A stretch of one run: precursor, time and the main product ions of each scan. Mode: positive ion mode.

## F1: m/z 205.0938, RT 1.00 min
188.0714 | 999;
205.0970 | 478;
189.0713 | 299;
146.0569 | 212;
132.0829 | 136;
145.0805 | 103;
144.0904 | 90;
188.1154 | 80;
137.0955 | 74;
159.0874 | 72;
186.1242 | 52;
186.9627 | 44

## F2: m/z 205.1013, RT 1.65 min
188.0689 | 999;
205.0979 | 253;
189.0738 | 160;
118.0613 | 46;
132.0838 | 35;
130.0624 | 34;
103.0540 | 31;
169.1244 | 31

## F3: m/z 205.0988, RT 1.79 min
188.0710 | 999;
205.0968 | 332;
189.0720 | 168;
146.0614 | 90;
159.0892 | 37

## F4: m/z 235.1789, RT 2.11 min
235.1776 | 999;
86.0963 | 108;
211.9274 | 106;
195.0171 | 83;
203.9357 | 69;
218.1119 | 52

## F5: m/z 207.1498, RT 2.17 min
207.1476 | 999;
161.1146 | 170;
122.1027 | 161;
185.9643 | 140;
144.1016 | 70;
162.0045 | 46

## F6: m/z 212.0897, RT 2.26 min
212.0869 | 999;
193.0781 | 156;
143.9920 | 150;
195.1243 | 145;
102.9713 | 132;
98.0607 | 114;
207.0577 | 109;
190.9641 | 104

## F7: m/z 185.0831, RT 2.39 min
185.0843 | 999;
95.9725 | 135;
79.0223 | 117;
154.0616 | 115;
181.1277 | 115;
153.0496 | 107;
179.9500 | 101

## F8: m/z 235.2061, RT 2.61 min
86.0964 | 999;
87.0995 | 66

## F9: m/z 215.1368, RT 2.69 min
215.1340 | 999;
197.1164 | 227;
211.0110 | 145;
187.0281 | 113;
165.0003 | 46

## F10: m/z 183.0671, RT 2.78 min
159.9671 | 999;
177.9804 | 304;
124.0474 | 185;
155.0681 | 158;
155.9732 | 155;
165.0754 | 146;
123.0502 | 142;
97.9677 | 135;
113.9599 | 126;
123.0767 | 91;
137.0851 | 80;
137.1135 | 75;
178.9979 | 50

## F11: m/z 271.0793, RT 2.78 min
271.0777 | 999;
253.1501 | 228;
183.0276 | 124;
269.1276 | 121;
212.0838 | 102;
253.2552 | 97;
232.1205 | 93;
247.0134 | 93;
252.9834 | 88;
237.0257 | 83;
222.0283 | 76

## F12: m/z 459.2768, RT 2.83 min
177.1172 | 999;
133.0858 | 627;
221.1434 | 536;
89.0576 | 500;
415.2523 | 381;
265.1697 | 324;
284.1807 | 282;
124.1236 | 238;
327.2091 | 238;
371.2346 | 221;
287.0778 | 209;
140.0674 | 205;
90.0631 | 193;
222.1461 | 193

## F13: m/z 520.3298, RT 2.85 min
520.3246 | 999;
271.0802 | 546;
503.2994 | 515;
133.0881 | 466;
177.1133 | 275;
321.9249 | 271;
181.0518 | 233;
241.9592 | 226;
179.0625 | 219;
250.1774 | 185;
392.0234 | 174;
459.2832 | 174;
518.1823 | 174;
517.1872 | 171

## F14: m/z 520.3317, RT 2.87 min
520.3375 | 999;
503.3011 | 625;
271.0766 | 539;
133.0869 | 457;
89.0540 | 343;
117.0856 | 247;
258.0303 | 220;
175.0980 | 175;
409.8789 | 175;
298.1491 | 172;
219.1252 | 168;
225.9353 | 168;
303.9782 | 158;
342.8922 | 151

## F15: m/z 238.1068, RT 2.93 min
192.1009 | 999;
166.0850 | 680;
238.1108 | 575;
193.1056 | 477;
120.0796 | 463;
137.0610 | 241;
220.1049 | 219;
222.1233 | 180;
121.0851 | 161;
209.9450 | 72;
198.7755 | 50

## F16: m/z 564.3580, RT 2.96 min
564.3531 | 999;
548.3339 | 612;
547.3211 | 323;
221.1382 | 181;
353.2158 | 177;
266.1699 | 135;
133.0849 | 123;
561.3715 | 111;
389.1496 | 109;
208.9856 | 105;
309.1760 | 103;
354.1906 | 100;
167.0687 | 98;
177.1122 | 96

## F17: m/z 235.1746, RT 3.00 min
86.0975 | 999;
136.0066 | 444;
125.0315 | 302;
159.0637 | 297;
217.1107 | 271;
203.9971 | 266;
204.9831 | 231;
201.1099 | 226;
203.2266 | 80

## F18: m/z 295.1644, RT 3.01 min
295.1620 | 999;
237.0892 | 139;
189.0412 | 92;
279.1429 | 90;
131.0873 | 84;
233.0440 | 79;
139.0508 | 73;
86.0936 | 63;
276.1370 | 63;
276.1093 | 53;
293.1624 | 53;
293.0951 | 49;
293.1276 | 39;
277.0979 | 29

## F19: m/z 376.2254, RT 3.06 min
245.1340 | 999;
217.1372 | 462;
155.0763 | 337;
292.1874 | 318;
263.1471 | 285;
165.0874 | 255;
181.0581 | 252;
109.1002 | 215;
104.0588 | 211;
286.1270 | 211;
376.2268 | 211;
214.0350 | 200;
271.0262 | 200;
374.2333 | 181

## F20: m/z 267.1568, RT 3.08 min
267.1544 | 999;
249.1132 | 211;
249.1473 | 70;
101.0998 | 69;
95.0823 | 65;
208.1818 | 50;
181.0542 | 44;
250.1108 | 41;
190.9752 | 41;
219.0954 | 37;
160.0579 | 36;
136.8968 | 30;
208.1047 | 29;
187.0720 | 27

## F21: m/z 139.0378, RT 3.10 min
121.0285 | 999;
139.0391 | 782

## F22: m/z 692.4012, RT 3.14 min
692.4080 | 999;
676.3989 | 142;
675.3892 | 141;
119.0527 | 104;
199.0964 | 84;
225.0687 | 75;
559.5540 | 75;
257.1205 | 68;
283.1763 | 68;
623.0153 | 65;
87.0476 | 61;
346.1111 | 59;
501.1182 | 56;
252.9599 | 55

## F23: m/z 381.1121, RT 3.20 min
248.1385 | 999;
89.0624 | 226;
331.2133 | 154;
249.1362 | 151;
266.1559 | 139;
261.1225 | 134;
135.1028 | 129;
381.1073 | 124;
241.0932 | 123;
85.0989 | 108;
177.1088 | 95;
217.1059 | 91;
175.0299 | 90;
371.1973 | 86

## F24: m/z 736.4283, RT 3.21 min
736.4310 | 999;
719.3875 | 136;
133.0854 | 125;
243.1222 | 119;
194.0842 | 109;
87.0445 | 97;
362.1185 | 90;
167.0685 | 82;
720.3915 | 80;
221.1409 | 79;
348.1656 | 79;
199.0879 | 77;
241.0768 | 76;
157.0786 | 66

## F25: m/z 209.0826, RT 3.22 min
209.0796 | 999;
177.0533 | 354;
181.0855 | 203;
133.1016 | 132;
178.0612 | 127;
135.0102 | 108;
168.0710 | 77;
106.0348 | 74;
193.0365 | 69;
191.0861 | 67;
194.0562 | 55

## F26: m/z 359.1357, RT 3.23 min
177.1158 | 999;
299.1126 | 554;
133.0902 | 481;
178.1223 | 371;
285.0757 | 371;
227.1745 | 340;
339.0044 | 340;
239.1431 | 335;
251.0723 | 335;
269.1057 | 330;
254.2156 | 282;
281.0919 | 282;
223.1051 | 277;
227.0870 | 272

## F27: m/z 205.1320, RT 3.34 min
205.1305 | 999;
178.1173 | 239

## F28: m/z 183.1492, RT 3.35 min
183.1469 | 999;
156.1382 | 614;
178.9932 | 116;
165.1239 | 107;
177.9796 | 90;
165.1018 | 81;
161.9655 | 57;
97.9669 | 48

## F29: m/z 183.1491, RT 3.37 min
183.1507 | 999;
156.1381 | 663;
159.9677 | 81;
131.9750 | 78;
141.9611 | 71;
90.9424 | 65;
114.9495 | 62;
117.9600 | 56;
149.0953 | 56;
155.9825 | 52;
113.9639 | 47;
157.1433 | 44;
160.9262 | 23

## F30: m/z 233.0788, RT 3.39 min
233.0756 | 999;
86.1002 | 108;
169.1251 | 64;
210.9640 | 41;
211.9944 | 39;
231.0157 | 39

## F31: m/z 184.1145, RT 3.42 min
161.0973 | 999;
184.1124 | 325;
162.1005 | 270;
179.1079 | 263;
131.9714 | 180;
132.9729 | 176;
180.0146 | 169;
157.9831 | 156;
97.9664 | 149;
161.9683 | 145

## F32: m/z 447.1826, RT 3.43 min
447.1801 | 999;
403.0030 | 133;
275.9578 | 127;
254.1438 | 111;
401.1852 | 104;
271.0865 | 101;
387.1705 | 99;
228.1053 | 97;
313.0948 | 95;
262.1299 | 94;
178.1056 | 92;
261.1360 | 90;
177.1141 | 88;
315.0465 | 88

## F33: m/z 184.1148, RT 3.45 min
184.1152 | 999;
161.1001 | 860;
163.1137 | 412;
143.0823 | 395;
144.0947 | 395;
161.9712 | 368;
156.1325 | 338;
152.0211 | 243;
157.1479 | 223;
144.9620 | 128;
131.9745 | 98;
165.0846 | 74;
162.1002 | 64;
144.0030 | 47

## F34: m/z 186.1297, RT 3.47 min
186.1325 | 999;
163.1138 | 801;
181.1260 | 615;
125.0371 | 124;
127.0925 | 123;
162.9718 | 89;
97.0462 | 85;
162.1015 | 67;
145.1084 | 50

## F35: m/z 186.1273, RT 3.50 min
163.1151 | 999;
186.1311 | 756;
181.1248 | 276;
164.1178 | 156;
182.1317 | 149;
127.0932 | 126;
177.0239 | 117;
145.1035 | 106;
143.9988 | 103;
159.0014 | 94;
181.9480 | 84;
108.0612 | 82;
128.9452 | 78;
93.0387 | 74

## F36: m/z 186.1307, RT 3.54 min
163.1143 | 999;
181.1251 | 581;
186.1282 | 551;
95.0152 | 117;
127.0918 | 109;
85.0663 | 86;
179.1059 | 72;
181.9474 | 66;
167.1238 | 64;
145.1010 | 59;
181.9735 | 54;
171.0087 | 53;
163.1440 | 40

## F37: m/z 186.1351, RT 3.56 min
163.1164 | 999;
186.1334 | 681;
181.1247 | 478;
145.1046 | 197;
181.9467 | 149;
95.0197 | 134;
182.1321 | 126;
118.0351 | 122;
116.0594 | 120;
119.9719 | 97;
127.0919 | 89;
157.1316 | 87;
93.0329 | 81;
177.0101 | 52

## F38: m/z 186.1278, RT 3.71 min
186.1309 | 999;
163.1146 | 809;
181.1217 | 380;
182.1211 | 247;
145.1037 | 245;
145.0652 | 151;
127.0843 | 142;
162.0079 | 127;
99.0613 | 120;
153.0975 | 120;
164.1292 | 105;
164.1147 | 101;
123.9025 | 98;
163.9387 | 98

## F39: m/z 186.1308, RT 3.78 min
186.1322 | 999;
163.1152 | 595;
181.1257 | 281;
164.1158 | 233;
127.0969 | 168;
121.0402 | 157;
145.1029 | 148;
79.0230 | 127;
95.0126 | 117;
107.0509 | 95;
181.9703 | 91;
95.0420 | 72;
182.1331 | 61

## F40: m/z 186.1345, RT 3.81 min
163.1159 | 999;
186.1321 | 639;
181.1281 | 341;
182.1295 | 115;
161.0998 | 108;
169.1251 | 87;
77.0044 | 78;
145.1055 | 75;
111.0669 | 71;
127.0938 | 66;
146.1056 | 51;
164.1182 | 48

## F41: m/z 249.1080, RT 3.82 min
249.1063 | 999;
245.0978 | 202;
239.0176 | 166;
209.9458 | 104;
175.0383 | 87

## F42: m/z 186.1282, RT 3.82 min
186.1313 | 999;
163.1145 | 917;
181.1272 | 331;
145.1048 | 110;
79.0205 | 99;
93.0326 | 91;
107.0518 | 91;
164.1216 | 77;
127.0916 | 72;
181.0098 | 72;
182.1261 | 63

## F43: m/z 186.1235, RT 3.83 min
163.1137 | 999;
181.1241 | 405;
182.1299 | 92;
145.1043 | 91;
180.0140 | 86;
97.0460 | 69;
162.1059 | 65;
169.1197 | 59;
155.0329 | 56;
164.1205 | 56;
144.9881 | 54;
85.1016 | 51;
115.9998 | 49;
181.0439 | 48

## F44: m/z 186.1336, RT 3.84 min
186.1323 | 999;
163.1139 | 928;
181.1205 | 400;
145.1003 | 123;
181.0965 | 78;
95.0202 | 65;
150.0967 | 63;
182.1282 | 63;
179.9777 | 62;
75.0266 | 57;
97.0677 | 50;
127.0909 | 43;
169.0798 | 40

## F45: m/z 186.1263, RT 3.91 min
163.1140 | 999;
181.1263 | 178;
127.0939 | 130;
145.1055 | 82;
107.0548 | 54;
182.1313 | 40;
135.0788 | 39

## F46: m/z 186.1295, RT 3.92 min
163.1143 | 999;
186.1294 | 648;
181.1252 | 281;
164.1148 | 163;
145.1032 | 96;
99.0572 | 71;
184.0642 | 43;
93.0424 | 38;
162.1044 | 33

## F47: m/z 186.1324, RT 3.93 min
163.1125 | 999;
186.1298 | 543;
181.1254 | 318;
145.1035 | 108;
164.1164 | 94;
182.1296 | 68;
79.0202 | 54;
158.9997 | 49;
123.1194 | 42;
127.0975 | 42;
107.0495 | 42;
128.0926 | 40;
143.1028 | 31;
167.1039 | 31

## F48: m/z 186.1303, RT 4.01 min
163.1135 | 999;
186.1311 | 838;
181.1240 | 450;
145.1042 | 217;
164.1189 | 190;
127.0886 | 103;
93.0386 | 84;
182.1329 | 74;
162.0993 | 58;
102.0390 | 44;
165.1157 | 36;
135.0821 | 32

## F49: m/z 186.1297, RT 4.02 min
163.1164 | 999;
186.1304 | 413;
164.1136 | 202;
127.0927 | 200;
181.1231 | 196;
89.0407 | 72;
146.1087 | 72;
99.0683 | 70;
128.0964 | 59;
177.0119 | 52;
165.1168 | 49;
75.0243 | 39

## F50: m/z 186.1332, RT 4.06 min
163.1130 | 999;
186.1314 | 641;
181.1254 | 385;
127.0947 | 179;
145.1036 | 163;
164.1149 | 103;
116.0046 | 43;
117.0715 | 39;
101.0434 | 34;
146.1055 | 31;
182.1246 | 31

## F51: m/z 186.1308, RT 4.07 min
163.1146 | 999;
186.1308 | 679;
181.1251 | 480;
164.1175 | 121;
145.1013 | 87;
93.0370 | 70;
127.0941 | 49;
128.0952 | 48;
75.0252 | 40;
110.1061 | 40;
107.0522 | 33;
171.0964 | 32

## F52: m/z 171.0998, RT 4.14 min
171.1006 | 999;
168.0540 | 284;
101.0173 | 186;
150.0161 | 182;
105.0278 | 168;
93.0665 | 140;
155.0889 | 137;
137.0926 | 123;
160.9726 | 63;
99.0424 | 60

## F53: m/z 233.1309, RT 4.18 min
130.0312 | 999;
217.1016 | 943;
159.1166 | 689;
191.0613 | 619;
215.1364 | 577;
168.0726 | 563;
192.0934 | 563;
206.1077 | 563;
207.0438 | 563;
91.0533 | 324

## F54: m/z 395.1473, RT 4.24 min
395.1501 | 999;
268.1786 | 140;
129.0913 | 119;
195.1376 | 117;
209.1133 | 113;
207.0980 | 111;
377.1778 | 109;
234.9274 | 107;
334.1646 | 105;
225.1503 | 103;
254.9297 | 91;
289.1383 | 87;
345.2352 | 87;
351.9175 | 85

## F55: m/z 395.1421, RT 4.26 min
395.1467 | 999;
328.9384 | 87;
311.1068 | 73;
336.0136 | 58;
181.0490 | 54;
379.2642 | 44;
281.1317 | 43;
347.2036 | 41;
133.0845 | 40;
393.2177 | 40;
353.9080 | 39;
226.1271 | 37;
239.1736 | 36;
327.1478 | 35

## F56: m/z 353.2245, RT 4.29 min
351.1693 | 999;
221.0968 | 723;
249.1436 | 530;
241.0745 | 470;
261.9153 | 373;
315.2135 | 349

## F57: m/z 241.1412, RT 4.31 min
241.1384 | 999;
85.0638 | 136;
149.0953 | 128;
160.0307 | 124;
111.1168 | 107;
163.1451 | 81;
159.0908 | 62;
223.1925 | 55

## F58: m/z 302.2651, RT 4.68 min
266.2468 | 999;
267.2481 | 360;
284.2625 | 334;
264.2350 | 179;
109.1065 | 158;
247.2234 | 152;
163.1115 | 150;
107.0821 | 145;
221.0878 | 137;
209.1534 | 134;
137.0587 | 131;
213.0838 | 131;
241.2313 | 131;
125.0659 | 129

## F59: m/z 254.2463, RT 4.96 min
254.2453 | 999;
95.0874 | 116;
183.1065 | 104;
179.0679 | 85;
207.0124 | 26

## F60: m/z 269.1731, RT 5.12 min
269.1720 | 999;
119.0492 | 265;
133.0940 | 179;
172.9102 | 171;
111.1191 | 140;
173.1404 | 133;
116.8772 | 125;
247.2188 | 116;
250.2613 | 109;
149.1313 | 106;
211.2180 | 94;
238.2291 | 89;
109.0673 | 80;
251.1971 | 46

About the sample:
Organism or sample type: Homo sapiens
Mass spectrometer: maXis
Study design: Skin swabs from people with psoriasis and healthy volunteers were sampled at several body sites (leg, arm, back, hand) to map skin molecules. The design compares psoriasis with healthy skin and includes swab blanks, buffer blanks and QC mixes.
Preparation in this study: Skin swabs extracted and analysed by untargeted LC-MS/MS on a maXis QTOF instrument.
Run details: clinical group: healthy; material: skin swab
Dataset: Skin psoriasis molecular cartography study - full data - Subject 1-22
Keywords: Skin, Psoriasis
Accession: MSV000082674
